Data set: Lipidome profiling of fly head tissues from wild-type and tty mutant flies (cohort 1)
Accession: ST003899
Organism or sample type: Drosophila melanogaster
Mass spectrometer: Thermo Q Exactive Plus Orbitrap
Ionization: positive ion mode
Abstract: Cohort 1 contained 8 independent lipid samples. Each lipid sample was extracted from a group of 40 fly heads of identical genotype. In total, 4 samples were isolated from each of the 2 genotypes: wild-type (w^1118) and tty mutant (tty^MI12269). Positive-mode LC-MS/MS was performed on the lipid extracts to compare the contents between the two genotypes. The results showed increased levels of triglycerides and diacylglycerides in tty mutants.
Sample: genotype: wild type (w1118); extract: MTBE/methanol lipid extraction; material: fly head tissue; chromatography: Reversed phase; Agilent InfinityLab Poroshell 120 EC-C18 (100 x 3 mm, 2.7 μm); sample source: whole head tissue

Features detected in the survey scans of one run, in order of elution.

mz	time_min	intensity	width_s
752.543	12.52	2.4e5	15
758.579	12.52	1.2e5	9
864.536	12.52	8.9e4	14
733.593	12.52	6.3e4	5
904.572	12.52	6.2e4	8
781.542	12.53	2.9e5	18
742.561	12.53	2.1e5	11
352.357	12.53	1.5e5	8
662.465	12.53	9.9e4	6
309.315	12.53	8.5e4	19
714.507	12.54	5.8e5	18
760.590	12.54	3.1e5	10
671.529	12.54	2.6e5	11
798.564	12.54	1.1e5	13
686.182	12.54	1.0e5	12
312.326	12.54	6.7e4	9
621.497	12.54	6.7e4	10
755.556	12.55	1.6e5	7
368.264	12.55	6.8e4	15
604.529	12.55	2.8e5	15
790.541	12.55	2.7e5	13
626.216	12.55	2.0e5	10
789.573	12.55	1.9e5	7
311.294	12.55	8.9e4	4
696.902	12.56	4.5e5	14
593.942	12.56	3.4e5	134
818.590	12.56	2.5e5	7
675.523	12.56	2.0e5	10
526.447	12.56	1.4e5	10
416.410	12.56	1.2e5	15
379.393	12.56	1.2e5	12
508.473	12.56	1.2e5	12
860.637	12.56	1.1e5	7
400.254	12.56	7.1e4	6
873.633	12.56	6.9e4	5
734.533	12.56	6.4e4	5
929.586	12.56	6.4e4	7
393.372	12.57	1.6e5	7
526.483	12.57	1.1e5	18
743.565	12.57	1.1e5	10
